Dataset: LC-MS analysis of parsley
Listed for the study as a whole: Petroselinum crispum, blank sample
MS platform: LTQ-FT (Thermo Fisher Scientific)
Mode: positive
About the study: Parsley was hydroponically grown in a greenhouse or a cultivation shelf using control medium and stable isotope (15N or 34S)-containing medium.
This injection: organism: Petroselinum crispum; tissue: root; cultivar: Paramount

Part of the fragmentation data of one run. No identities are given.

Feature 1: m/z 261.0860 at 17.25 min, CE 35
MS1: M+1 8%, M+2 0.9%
130.9190 100
132.0019 92
244.0164 5
84.9013 4

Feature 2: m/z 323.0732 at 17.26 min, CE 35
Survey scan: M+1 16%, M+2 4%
130.9316 100
304.9646 37
287.1752 3

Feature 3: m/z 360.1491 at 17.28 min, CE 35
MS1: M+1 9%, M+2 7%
324.7722 100
342.9925 89
342.2099 38
314.0693 36
315.8752 19
341.2480 12
295.8408 10
258.9373 7
168.8401 6
306.8411 6
271.7938 5
208.9703 4
254.0574 4
288.8376 3
297.0817 3

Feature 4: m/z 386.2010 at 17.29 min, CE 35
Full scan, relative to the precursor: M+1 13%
367.9373 100
294.7759 93
377.2982 27
241.0333 19
323.0893 18

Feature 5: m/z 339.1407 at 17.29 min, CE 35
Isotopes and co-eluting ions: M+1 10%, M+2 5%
131.0000 100
292.8631 46
321.2589 10
208.9468 6
163.0903 4

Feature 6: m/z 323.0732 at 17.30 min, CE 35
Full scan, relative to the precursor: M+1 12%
130.9648 100
305.1285 32
286.9843 4

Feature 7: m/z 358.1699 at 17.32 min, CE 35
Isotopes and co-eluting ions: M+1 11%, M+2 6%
342.9980 100
325.0083 93
342.2288 27
314.0378 27
295.8381 23
324.4003 21
289.1178 15
294.8066 14
316.2281 12
294.0167 12
307.0388 10
144.8942 6

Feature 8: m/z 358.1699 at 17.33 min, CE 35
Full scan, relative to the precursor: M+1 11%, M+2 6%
295.0159 100
341.0495 62
258.8443 30
340.3907 24
313.1171 22
296.0197 15
294.2874 14
341.9253 9
208.8657 9
115.0143 6
329.1042 5
315.1497 5
286.8311 4
243.1333 3

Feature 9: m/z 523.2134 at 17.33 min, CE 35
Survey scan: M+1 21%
183.0462 100
393.0690 23
164.9997 19
347.2247 4
352.8805 4
315.1526 3
351.7520 3

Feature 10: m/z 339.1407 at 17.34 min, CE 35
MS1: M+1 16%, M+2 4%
130.9523 100
292.9825 68
277.0691 7
209.0322 6

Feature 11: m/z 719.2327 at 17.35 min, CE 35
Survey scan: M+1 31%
589.1634 100
485.0961 51
614.9919 47
655.0267 30

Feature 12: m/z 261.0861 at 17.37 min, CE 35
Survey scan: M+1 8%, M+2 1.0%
130.9333 100

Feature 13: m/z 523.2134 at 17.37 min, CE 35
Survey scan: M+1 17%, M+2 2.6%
183.0217 100
165.0174 13
393.2913 9
314.8860 7
352.9371 4
263.0104 4
392.3742 4
505.2762 3

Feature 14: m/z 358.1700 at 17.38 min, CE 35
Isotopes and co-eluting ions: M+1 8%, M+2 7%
294.9556 100
340.7274 89
258.8918 23
341.8827 23
295.9907 21
294.2494 19
313.1265 18
258.1574 11
208.8690 11
315.3085 8
260.1380 7
297.1155 4
270.9980 4

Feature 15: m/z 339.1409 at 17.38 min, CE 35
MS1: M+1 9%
130.9728 100
292.9999 65
321.1686 8
277.1367 7
208.8061 4
163.0568 4

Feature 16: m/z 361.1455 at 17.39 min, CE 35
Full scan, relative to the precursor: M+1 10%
315.0965 100
342.8867 65
324.7388 53
325.7904 13
280.1468 12
343.9719 10
306.8553 9
300.9079 8
271.1758 6
299.0758 5
296.9137 3

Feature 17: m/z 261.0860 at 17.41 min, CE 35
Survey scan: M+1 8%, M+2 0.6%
130.8818 100

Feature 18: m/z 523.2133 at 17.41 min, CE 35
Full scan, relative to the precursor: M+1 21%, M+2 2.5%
183.0528 100
164.9764 12
393.0596 11

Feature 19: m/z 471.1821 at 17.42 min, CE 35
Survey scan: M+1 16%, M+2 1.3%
340.1058 100
338.8727 65
296.2086 43

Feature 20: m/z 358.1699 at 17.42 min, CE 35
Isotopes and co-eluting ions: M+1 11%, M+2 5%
294.7868 100
340.7788 61
313.1174 18
296.0025 14
341.7706 7
209.0641 4

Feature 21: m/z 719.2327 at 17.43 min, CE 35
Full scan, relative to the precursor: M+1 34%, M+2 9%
615.2173 100
537.1685 33
556.9203 30

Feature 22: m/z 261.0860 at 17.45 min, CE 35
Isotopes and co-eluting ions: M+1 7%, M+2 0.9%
130.8809 100

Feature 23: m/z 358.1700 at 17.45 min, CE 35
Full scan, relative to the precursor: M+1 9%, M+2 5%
295.0585 100
340.9736 52
340.3011 41
258.8383 33
208.9716 9
314.1843 5
163.0137 4
257.8107 4
114.9454 4

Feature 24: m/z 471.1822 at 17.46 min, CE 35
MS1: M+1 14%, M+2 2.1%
305.9106 100
454.3930 92
435.6961 80
259.0078 74
394.8661 61
453.4780 61
258.0714 56

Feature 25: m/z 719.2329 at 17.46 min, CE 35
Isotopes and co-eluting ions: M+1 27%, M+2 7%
498.9507 100
620.9672 54

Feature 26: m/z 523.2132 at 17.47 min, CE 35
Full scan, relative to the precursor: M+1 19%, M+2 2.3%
183.0042 100
395.1280 77
165.0898 18
363.1392 11
184.2014 3
355.0172 3

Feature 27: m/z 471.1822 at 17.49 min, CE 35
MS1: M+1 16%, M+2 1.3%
339.0928 100
341.0568 67
453.1746 62
258.9831 45
208.8442 27

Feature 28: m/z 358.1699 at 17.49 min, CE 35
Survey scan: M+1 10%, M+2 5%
294.9908 100
340.8648 70
258.8319 30
340.0952 19
294.3398 15
209.0323 10

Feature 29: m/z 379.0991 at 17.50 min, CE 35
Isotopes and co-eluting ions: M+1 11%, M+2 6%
361.0672 100
317.0799 41
289.1414 23
273.0317 21
247.0947 19
181.1267 11
333.2468 11
313.3139 10
359.9753 9
275.1969 6
314.2418 6
265.2567 5
350.9402 5
312.0255 4
315.2871 4
319.2129 4
291.1870 4
342.6614 3

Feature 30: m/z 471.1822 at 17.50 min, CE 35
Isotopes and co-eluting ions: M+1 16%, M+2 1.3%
259.7098 100
293.9337 50
406.1153 42
258.7902 35

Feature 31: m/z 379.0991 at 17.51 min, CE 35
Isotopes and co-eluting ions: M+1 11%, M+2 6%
363.0858 100
201.0471 65
219.0975 49
251.2620 16
335.2352 13
275.2510 10
346.9777 7
351.0888 5
246.8404 5
345.3549 5
305.3709 5
206.7657 3

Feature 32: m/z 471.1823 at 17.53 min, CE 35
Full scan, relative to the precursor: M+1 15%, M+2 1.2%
262.9608 100
340.8818 96
405.1540 45
295.0546 31
339.2590 29
453.3088 27
425.4336 20
381.1248 20

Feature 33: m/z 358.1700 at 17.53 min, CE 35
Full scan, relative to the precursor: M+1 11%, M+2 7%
294.9931 100
340.7615 44
258.7590 23
208.8194 10
339.9142 10
114.8972 9
312.1223 5
149.9079 3

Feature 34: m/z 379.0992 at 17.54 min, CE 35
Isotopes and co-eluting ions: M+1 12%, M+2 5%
361.1841 100
317.1190 21
247.0702 18
289.0677 11
360.2882 8
343.3090 6
351.0202 5
333.3574 5
272.9507 4
313.2016 4
359.2959 4
350.1453 3
314.1800 3

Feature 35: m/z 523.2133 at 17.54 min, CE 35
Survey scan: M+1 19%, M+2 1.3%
183.0846 100
395.1680 55
164.9409 14
354.1197 4

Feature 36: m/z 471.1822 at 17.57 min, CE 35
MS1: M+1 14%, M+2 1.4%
341.1637 100
338.8883 75
427.1085 36
411.0212 36
425.3800 34
263.0072 25
293.1122 25

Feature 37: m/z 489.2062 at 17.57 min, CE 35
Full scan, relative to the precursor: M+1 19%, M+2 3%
148.9493 100
359.0691 45
230.2112 14
317.9431 13
314.8960 9

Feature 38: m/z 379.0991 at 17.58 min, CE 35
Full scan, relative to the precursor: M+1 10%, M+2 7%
361.1524 100
317.1179 28
273.1060 21
360.4420 18
342.9551 14
181.0789 14
249.0933 13
289.1761 12
304.2174 10
246.9606 9
314.9724 8
335.3806 7
345.9172 6
333.2437 6
196.9080 6
202.9559 6
261.9797 5
306.9670 4

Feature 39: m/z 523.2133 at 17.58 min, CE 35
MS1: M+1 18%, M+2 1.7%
183.1025 100
395.1312 52
165.0074 17

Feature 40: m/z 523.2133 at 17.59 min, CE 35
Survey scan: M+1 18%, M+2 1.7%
182.9882 100
183.9947 56
394.1030 38
353.1409 8
165.0451 8
165.9292 6
392.1378 6
353.7696 5
442.8481 4

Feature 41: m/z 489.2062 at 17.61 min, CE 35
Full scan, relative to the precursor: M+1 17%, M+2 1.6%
359.1246 100
471.3962 27

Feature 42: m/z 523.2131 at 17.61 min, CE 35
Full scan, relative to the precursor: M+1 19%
183.0860 100
184.0440 56
394.0621 30
164.9583 21
392.0330 20
166.0038 10
346.0620 5
353.4307 5
271.0771 3
364.2420 3

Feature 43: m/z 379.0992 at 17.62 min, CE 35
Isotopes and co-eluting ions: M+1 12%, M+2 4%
363.1199 100
218.9886 46
201.0129 32
207.1841 14
319.1360 14
335.1050 8
251.0193 7
163.2143 6
267.1306 5
321.3216 4
336.9524 4
186.8782 4
182.9715 4
197.9334 4
176.9824 4
345.0796 4
316.9271 3

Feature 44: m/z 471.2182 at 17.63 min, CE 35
338.8617 100
424.8755 74
364.3251 71
256.2563 62
148.9764 41
341.0450 32

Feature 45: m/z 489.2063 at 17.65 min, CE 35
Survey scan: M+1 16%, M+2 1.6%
359.0620 100
247.0206 12

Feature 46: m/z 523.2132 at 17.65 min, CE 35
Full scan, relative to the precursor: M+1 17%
183.0607 100
184.0300 47
394.1139 26
165.0115 10
165.9159 9
181.9896 8
393.3655 7
353.7872 4

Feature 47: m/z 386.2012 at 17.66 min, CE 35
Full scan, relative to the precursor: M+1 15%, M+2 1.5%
368.0355 100
295.0533 56
342.0759 35
358.2587 24
313.0089 22
259.0757 22
340.6664 20
365.7962 20
114.9662 18

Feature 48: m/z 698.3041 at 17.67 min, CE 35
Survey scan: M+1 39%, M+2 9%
514.1407 100
527.7519 76

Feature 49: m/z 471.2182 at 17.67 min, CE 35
338.9534 100
341.1896 25
344.6762 17
294.7468 14

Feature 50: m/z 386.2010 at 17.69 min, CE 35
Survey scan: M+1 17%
294.8972 100
304.1866 37
296.2101 35
339.8782 24
344.8928 20

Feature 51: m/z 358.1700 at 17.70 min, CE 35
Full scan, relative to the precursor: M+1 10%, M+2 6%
324.8724 100
342.8225 81
341.7158 36
314.1188 24
296.0180 19
315.8961 17
294.1797 12
294.9707 10
259.8273 8
209.1007 6
307.2148 6
198.0926 5
162.9098 4
130.9338 4
258.7354 4

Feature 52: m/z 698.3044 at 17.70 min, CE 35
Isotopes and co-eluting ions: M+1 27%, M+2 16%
594.1131 100
515.1597 45
524.1816 30

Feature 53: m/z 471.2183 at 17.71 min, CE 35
339.0386 100
263.1302 71
278.9679 37
341.0814 29
261.0738 22

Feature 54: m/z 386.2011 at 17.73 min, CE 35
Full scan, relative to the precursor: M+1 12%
294.8441 100
368.2171 94
305.3150 41
115.0773 23
324.1549 23
358.3118 23
341.9943 21

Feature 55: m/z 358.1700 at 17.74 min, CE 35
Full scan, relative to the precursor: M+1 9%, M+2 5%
324.7042 100
342.8378 93
341.9603 41
314.1003 31
295.3688 26
315.9227 24
297.1028 17
294.1283 10
306.8176 10
180.8614 7
198.1690 6
337.1618 6
190.1427 5
289.0452 5
271.1066 4
226.2462 4
272.0627 4
270.0754 3
276.9349 3

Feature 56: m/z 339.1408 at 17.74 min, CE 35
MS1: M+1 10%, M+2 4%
130.9897 100
293.0549 49
321.0979 9
208.9814 8
277.1748 8

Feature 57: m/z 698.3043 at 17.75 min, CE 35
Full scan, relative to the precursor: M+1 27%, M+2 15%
567.8062 100
543.3354 72
653.3593 49

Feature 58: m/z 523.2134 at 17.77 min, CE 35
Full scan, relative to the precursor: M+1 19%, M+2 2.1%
183.0725 100
165.0200 15

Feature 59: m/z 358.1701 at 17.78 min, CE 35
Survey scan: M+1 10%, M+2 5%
294.9333 100
340.7083 69
258.8804 28
313.0178 21
295.9965 16
340.0795 9
114.9332 5
276.8563 5
179.2283 4
315.1021 3

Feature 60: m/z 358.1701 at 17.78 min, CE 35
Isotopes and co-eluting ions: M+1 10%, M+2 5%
324.9619 100
342.9590 94
295.7271 47
342.1946 41
314.1079 26
294.1104 25
341.3672 24
324.1435 20
315.7683 14
296.8209 12
270.9982 10
288.9843 8
337.1370 8
287.8999 7
180.0722 6
126.9238 6
260.9798 5
183.0934 4
197.7901 4

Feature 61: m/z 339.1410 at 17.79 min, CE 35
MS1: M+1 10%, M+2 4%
130.9860 100
292.9261 49
321.0534 10
277.1998 6
292.2369 6
208.9797 5

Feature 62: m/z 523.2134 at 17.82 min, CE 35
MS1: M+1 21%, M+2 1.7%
182.9888 100
165.0311 17

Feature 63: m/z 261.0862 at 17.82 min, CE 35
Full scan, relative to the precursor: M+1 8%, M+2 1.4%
130.8786 100
